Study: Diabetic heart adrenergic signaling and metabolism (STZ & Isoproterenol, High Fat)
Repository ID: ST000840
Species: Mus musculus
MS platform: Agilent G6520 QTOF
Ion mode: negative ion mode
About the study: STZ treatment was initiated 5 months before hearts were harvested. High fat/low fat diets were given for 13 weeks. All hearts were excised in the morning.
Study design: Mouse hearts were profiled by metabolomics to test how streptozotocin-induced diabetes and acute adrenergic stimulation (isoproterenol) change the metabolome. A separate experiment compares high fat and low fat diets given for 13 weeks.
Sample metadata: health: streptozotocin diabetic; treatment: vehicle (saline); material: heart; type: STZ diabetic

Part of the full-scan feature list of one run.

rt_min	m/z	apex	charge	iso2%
26.91	280.971	1.2e3	-	-
26.91	390.237	8.8e2	-	-
26.93	611.291	2.8e3	1	19
26.93	314.889	8.6e2	-	-
26.95	566.260	1.0e3	-	-
26.95	400.036	8.1e2	-	-
26.96	330.962	1.7e3	-	-
26.96	641.282	1.2e3	1	-
26.96	425.214	1.1e3	-	-
26.96	615.268	8.8e2	-	-
26.98	401.033	1.3e3	-	-
26.98	396.846	1.0e3	-	-
27.00	399.034	2.7e3	-	-
27.01	381.189	1.3e3	-	-
27.01	489.264	8.7e2	-	-
27.01	110.995	8.6e2	-	-
27.01	984.110	8.5e2	-	-
27.01	1122.989	8.2e2	-	-
27.01	280.968	8.1e2	-	-
27.03	380.959	2.9e3	-	-
27.03	567.264	2.4e3	1	-
27.03	1123.645	1.1e3	-	-
27.03	938.967	1.1e3	-	-
27.05	257.913	1.4e3	-	-
27.05	444.956	1.2e3	-	-
27.06	430.955	3.5e3	-	-
27.06	494.948	1.6e3	-	-
27.06	1123.384	1.6e3	-	-
27.06	451.234	1.1e3	-	-
27.06	247.030	1.1e3	-	-
27.08	667.293	2.5e3	1	-
27.08	199.158	1.3e3	-	-
27.08	423.024	8.9e2	-	-
27.10	357.073	1.0e3	-	-
27.10	1123.632	8.8e2	-	-
27.11	593.280	4.1e3	1	-
27.11	480.950	2.5e3	-	-
27.11	1123.516	1.6e3	-	-
27.11	289.047	1.0e3	-	-
27.11	423.031	9.8e2	-	-
27.13	665.285	1.2e3	1	-
27.13	669.304	9.3e2	-	-
27.15	530.942	1.1e3	-	-
27.15	695.254	8.5e2	-	-
27.16	594.941	9.5e2	3	-
27.16	391.264	8.3e2	-	-
27.18	697.276	1.3e3	1	-
27.18	523.084	1.2e3	-	-
27.18	775.249	1.2e3	1	-
27.18	379.055	1.1e3	-	-
27.20	637.311	1.1e3	-	-
27.20	565.037	8.5e2	-	-
27.21	622.295	1.9e3	1	-
27.21	297.135	1.1e3	-	-
27.23	353.183	1.1e3	-	-
27.23	775.239	9.2e2	-	-
27.23	995.975	9.1e2	-	-
27.23	385.046	9.0e2	-	-
27.23	434.258	8.5e2	-	-
27.25	227.189	3.6e3	1	-
27.25	309.157	1.5e3	-	-
27.25	210.917	1.4e3	-	-
27.25	279.150	1.2e3	-	-
27.25	297.139	8.7e2	-	-
27.25	383.051	8.4e2	-	-
27.26	289.043	8.9e2	-	-
27.28	640.318	8.8e2	-	-
27.30	311.153	3.7e3	1	-
27.30	306.062	1.4e3	-	-
27.30	360.102	9.0e2	-	-
27.30	478.182	8.2e2	-	-
27.31	327.216	3.6e3	1	-
27.31	303.217	1.3e3	-	-
27.31	524.258	8.9e2	-	-
27.33	645.320	8.8e2	-	-
27.35	241.204	2.9e3	-	-
27.35	359.101	2.7e3	-	-
27.35	329.236	1.5e3	-	-
27.36	893.579	1.3e3	-	-
27.36	446.110	1.0e3	-	-
27.36	349.189	8.9e2	-	-
27.38	325.169	4.6e3	-	-
27.38	603.936	1.6e3	-	-
27.38	329.232	1.5e3	-	-
27.38	284.252	9.1e2	-	-
27.40	579.054	2.9e3	1	72
27.40	485.063	1.7e3	-	-
27.40	282.238	1.7e3	-	-
27.40	381.212	1.1e3	-	-
27.41	409.217	4.5e3	1	-
27.41	543.078	3.9e3	1	39
27.41	427.119	1.7e3	1	-
27.41	307.179	1.7e3	-	-
27.41	599.294	1.6e3	-	-
27.41	337.189	1.5e3	-	-
27.41	569.073	9.0e2	-	-
27.41	539.119	8.6e2	-	-
27.41	449.275	8.2e2	-	-
27.43	593.105	1.6e3	1	62
27.43	391.265	1.3e3	-	-
27.43	443.295	9.0e2	-	-
27.45	595.293	3.1e3	1	-
27.45	339.186	1.6e3	-	-
27.45	524.265	9.2e2	-	-
27.45	463.101	8.6e2	-	-
27.46	339.182	2.3e3	-	-
27.46	487.061	1.7e3	-	-
27.46	433.277	1.4e3	-	-
27.46	558.043	1.2e3	-	-
27.46	556.302	9.6e2	-	-
27.48	351.203	1.2e3	-	-
27.51	321.194	1.7e3	-	-
27.53	395.228	1.2e3	-	-
27.53	367.222	9.2e2	-	-
27.53	473.262	8.2e2	-	-
27.54	269.234	2.0e3	-	-
27.54	482.237	8.4e2	-	-
27.56	395.233	1.2e3	-	-
27.58	312.894	9.8e2	-	-
27.58	655.070	9.5e2	-	-
27.59	653.070	1.3e3	-	-
27.59	325.017	1.3e3	-	-
27.61	557.433	1.4e3	1	-
27.61	430.955	1.3e3	-	-
27.61	116.954	1.0e3	-	-
27.63	214.902	8.2e2	-	-
27.64	194.897	3.1e3	-	-
27.64	925.479	1.1e3	-	-
27.64	171.127	8.5e2	-	-
27.66	461.241	1.9e3	-	-
27.66	466.102	8.8e2	-	-
27.66	808.488	8.3e2	-	-
27.69	259.906	8.5e2	-	-
27.71	910.519	9.7e2	-	-
27.71	289.045	9.5e2	-	-
27.71	968.514	9.2e2	-	-
27.71	765.501	9.0e2	-	-
27.73	518.127	1.5e3	-	-
27.74	284.253	2.2e3	-	-
27.74	482.230	8.7e2	-	-
27.76	924.476	2.6e3	-	-
27.76	518.131	1.4e3	-	-
27.76	407.257	8.9e2	-	-
27.76	461.732	8.7e2	-	-
27.78	1067.465	8.5e2	1	-
27.79	889.527	2.6e3	-	-
27.79	393.225	1.3e3	-	-
27.79	330.964	8.1e2	-	-
27.81	479.154	3.8e3	1	23
27.83	913.537	2.3e3	-	-
27.83	325.169	1.2e3	-	-
27.84	437.251	8.5e2	-	-
27.84	197.797	8.3e2	-	-
27.86	195.798	8.1e2	-	-
27.88	716.155	1.5e3	-	-
27.88	794.525	1.1e3	1	-
27.88	584.330	8.4e2	-	-
27.89	433.279	9.0e2	-	-
27.89	480.284	8.4e2	-	-
27.91	945.470	1.5e3	-	-
27.91	327.215	8.8e2	-	-
27.93	907.497	2.6e3	-	-
27.93	601.212	1.4e3	-	-
27.94	909.513	1.9e3	-	-
27.94	461.243	1.7e3	-	-
27.94	559.450	1.5e3	-	-
27.94	311.156	9.8e2	-	-
27.96	262.992	1.2e3	-	-
27.96	575.094	9.9e2	-	-
27.98	774.126	1.5e3	-	-
27.98	914.542	8.8e2	-	-
27.99	433.272	9.2e2	-	-
28.01	367.227	2.2e3	-	-
28.01	579.110	1.2e3	1	32
28.01	944.477	1.2e3	-	-
28.01	938.974	1.0e3	-	-
28.01	789.961	8.3e2	-	-
28.01	380.957	8.1e2	-	-
28.06	776.123	1.0e3	1	-
28.08	773.123	2.5e3	-	-
28.08	943.474	2.0e3	-	-
28.08	577.113	1.4e3	-	-
28.08	482.234	1.1e3	-	-
28.09	332.254	1.3e3	-	-
28.09	965.477	1.1e3	-	-
28.11	445.220	8.2e2	-	-
28.12	391.270	2.3e3	-	-
28.12	621.291	1.3e3	-	-
28.12	260.905	8.6e2	-	-
28.14	765.514	1.5e3	-	-
28.16	775.122	1.9e3	-	-
28.16	968.517	9.0e2	-	-
28.16	645.479	8.4e2	-	-
28.17	539.120	1.0e3	-	-
28.19	623.325	1.3e3	-	-
28.21	589.148	1.5e3	1	66
28.21	369.221	1.1e3	-	-
28.21	437.245	8.3e2	-	-
28.24	553.171	1.4e3	-	-
28.27	989.489	9.6e2	-	-
28.31	134.885	1.3e3	-	-
28.32	908.501	1.5e3	-	-
28.34	967.510	1.5e3	-	-
28.34	275.093	1.1e3	-	-
28.36	194.895	1.2e3	-	-
28.37	693.945	9.0e2	-	-
28.37	832.255	8.1e2	-	-
28.39	262.991	9.7e2	-	-
28.41	463.124	1.2e3	1	-
28.42	971.471	8.2e2	-	-
28.44	482.235	1.2e3	1	-
28.47	621.281	8.1e2	-	-
28.51	617.339	8.2e2	-	-
28.52	700.459	8.8e2	1	-
28.52	443.224	8.8e2	1	-
28.52	262.994	8.8e2	-	-
28.52	430.957	8.4e2	-	-
28.54	1185.694	3.4e3	-	-
28.56	959.940	1.3e3	-	-
28.56	259.909	9.0e2	-	-
28.59	820.535	1.0e3	-	-
28.61	621.284	8.4e2	-	-
28.62	331.251	4.4e3	-	-
28.62	644.477	1.9e3	-	-
28.64	833.550	1.3e3	-	-
28.64	794.285	9.4e2	-	-
28.66	846.471	9.7e2	-	-
28.67	332.253	1.4e3	-	-
28.67	866.545	9.6e2	-	-
28.69	1186.697	2.4e3	1	-
28.69	329.271	1.8e3	-	-
28.69	289.043	1.0e3	-	-
28.71	327.216	1.2e3	-	-
28.71	872.499	8.8e2	-	-
28.72	695.148	3.7e3	1	-
28.72	925.484	1.2e3	-	-
28.74	659.172	4.2e3	1	-
28.74	791.552	2.0e3	-	-
28.77	923.472	2.7e3	1	-
28.77	616.340	9.2e2	2	-
28.77	617.343	8.2e2	-	-
28.79	697.147	2.3e3	1	27
28.79	285.084	8.7e2	-	-
28.80	461.235	1.8e3	-	-
28.82	853.244	8.8e2	1	-
28.84	820.518	1.1e3	-	-
28.84	958.206	8.2e2	-	-
28.85	461.732	1.0e3	-	-
28.85	211.067	1.0e3	-	-
28.87	710.204	9.1e2	-	-
28.87	766.520	8.4e2	-	-
28.90	592.339	2.7e3	-	-
28.92	211.069	1.3e3	-	-
28.92	701.449	8.9e2	-	-
28.92	768.521	8.6e2	-	-
28.95	709.200	1.6e3	-	-
28.95	711.199	1.2e3	-	-
28.95	257.911	1.1e3	-	-
28.95	645.480	9.7e2	-	-
28.97	673.226	1.5e3	-	-
28.97	674.228	1.0e3	1	-
28.99	856.479	3.7e3	1	-
28.99	176.034	1.5e3	-	-
28.99	670.495	9.8e2	-	-
29.00	866.540	9.7e2	-	-
29.02	711.913	8.1e2	-	-
29.04	837.507	3.7e3	-	-
29.05	780.470	8.1e2	-	-
29.07	592.842	1.8e3	2	-
29.09	838.505	8.6e2	-	-
29.14	700.473	9.9e2	-	-
29.14	116.954	9.5e2	-	-
29.14	780.478	8.2e2	-	-
29.17	791.543	2.2e3	-	-
29.17	275.093	8.1e2	-	-
29.22	846.484	1.0e3	-	-
29.24	173.946	9.0e2	-	-
29.24	407.140	8.1e2	-	-
29.25	784.462	8.1e2	-	-
29.27	336.883	1.0e3	-	-
29.27	821.541	8.2e2	-	-
29.30	465.106	1.4e3	-	-
29.30	722.485	1.0e3	-	-
29.34	795.520	9.6e2	-	-
29.37	257.914	8.9e2	-	-
29.39	699.451	1.6e3	-	-
29.43	846.498	9.7e2	-	-
29.43	391.271	9.1e2	-	-
29.43	259.907	8.2e2	-	-
29.47	285.087	9.1e2	-	-
29.47	422.213	8.3e2	-	-
29.50	693.946	8.3e2	-	-
29.53	389.291	1.5e3	-	-
29.55	256.223	1.3e3	-	-
29.55	430.955	9.7e2	-	-
29.57	670.499	9.6e2	-	-
29.57	380.959	8.4e2	-	-
29.67	329.272	2.2e3	1	-
29.67	227.189	9.2e2	-	-
29.72	285.083	1.1e3	-	-
29.72	838.509	9.1e2	-	-
29.72	275.096	8.3e2	-	-
29.73	810.492	1.4e3	-	-
29.75	247.033	8.4e2	-	-
29.78	791.535	1.6e3	-	-
29.78	846.502	1.1e3	-	-
29.80	280.223	1.1e3	-	-
29.80	802.506	8.3e2	-	-
29.82	232.912	1.2e3	-	-
29.83	830.257	3.6e3	-	-
29.83	833.254	1.1e3	-	-
29.85	796.282	1.2e3	1	-
29.87	289.044	8.8e2	-	-
29.88	831.255	3.9e3	1	-
29.88	637.184	8.7e2	-	-
29.88	830.499	8.2e2	-	-
29.92	832.550	4.2e3	-	-
29.92	793.534	2.6e3	-	-
29.92	600.215	1.1e3	-	-
29.95	780.472	1.3e3	-	-
29.95	232.910	9.9e2	-	-
29.98	865.546	3.3e3	-	-
29.98	791.529	1.5e3	-	-
29.98	769.482	1.1e3	-	-
29.98	770.487	8.5e2	-	-
30.00	846.525	1.2e3	-	-
30.00	289.042	9.9e2	-	-
30.02	775.515	4.5e3	-	-
30.02	833.553	2.2e3	-	-
30.02	233.033	8.7e2	-	-
30.03	280.224	9.3e2	-	-
30.05	1187.700	8.5e2	-	-
30.10	309.208	1.7e3	1	-
30.15	779.460	2.4e3	1	-
30.18	750.507	1.8e3	-	-
30.20	726.520	1.3e3	-	-
30.20	817.557	8.9e2	-	-
30.23	802.520	1.1e3	-	-
30.25	866.547	1.6e3	-	-
30.25	770.491	1.1e3	-	-
30.25	116.955	9.4e2	-	-
30.30	825.569	9.4e2	1	-
30.30	828.514	9.1e2	-	-
30.30	233.031	8.9e2	-	-
30.31	769.483	1.4e3	-	-
30.31	430.953	8.4e2	-	-
30.33	316.865	8.1e2	-	-
30.36	780.481	9.9e2	-	-
30.36	275.092	9.7e2	-	-
30.38	701.466	9.7e2	1	-
30.43	407.139	1.0e3	-	-
30.43	830.478	8.8e2	-	-
30.45	465.110	1.3e3	-	-
30.45	958.199	8.6e2	-	-
30.46	248.961	1.2e3	-	-
30.46	177.031	9.1e2	-	-
30.50	805.466	1.1e3	-	-
30.51	629.522	1.2e3	-	-
30.51	289.044	8.9e2	-	-
30.55	232.912	9.2e2	-	-
30.55	138.932	8.1e2	-	-
30.58	233.032	9.1e2	-	-
30.60	769.492	1.5e3	-	-
30.60	256.222	1.1e3	-	-
30.60	805.452	9.8e2	-	-
30.61	804.455	1.1e3	-	-
30.68	777.481	9.0e2	-	-
30.69	280.222	1.3e3	-	-
30.69	198.943	1.2e3	-	-
30.69	805.464	1.0e3	-	-
30.73	674.459	1.2e3	-	-
30.73	890.528	1.2e3	-	-
30.73	759.538	1.1e3	-	-
30.73	247.035	8.1e2	-	-
30.74	327.217	2.3e3	-	-
30.76	796.521	2.3e3	-	-
30.76	732.501	1.1e3	-	-
30.81	232.987	8.7e2	-	-
30.84	849.520	1.8e3	-	-
30.84	208.059	9.6e2	-	-
30.84	733.509	8.1e2	-	-
30.86	232.910	8.4e2	-	-
30.89	889.539	3.3e3	-	-
30.89	233.033	8.4e2	-	-
30.94	732.510	1.3e3	-	-
30.98	247.033	9.0e2	-	-
30.99	819.549	2.9e3	-	-
30.99	673.455	2.1e3	-	-
31.04	768.503	2.5e3	1	-
31.04	465.107	1.4e3	-	-
31.04	890.533	1.3e3	-	-
31.11	839.528	8.6e2	-	-
31.13	805.453	1.1e3	-	-
31.13	112.044	9.5e2	-	-
31.13	801.514	9.0e2	-	-
31.16	285.085	1.1e3	-	-
31.18	795.526	4.4e3	-	-
31.18	134.887	1.1e3	-	-
31.21	256.223	1.2e3	-	-
31.23	233.028	8.9e2	-	-
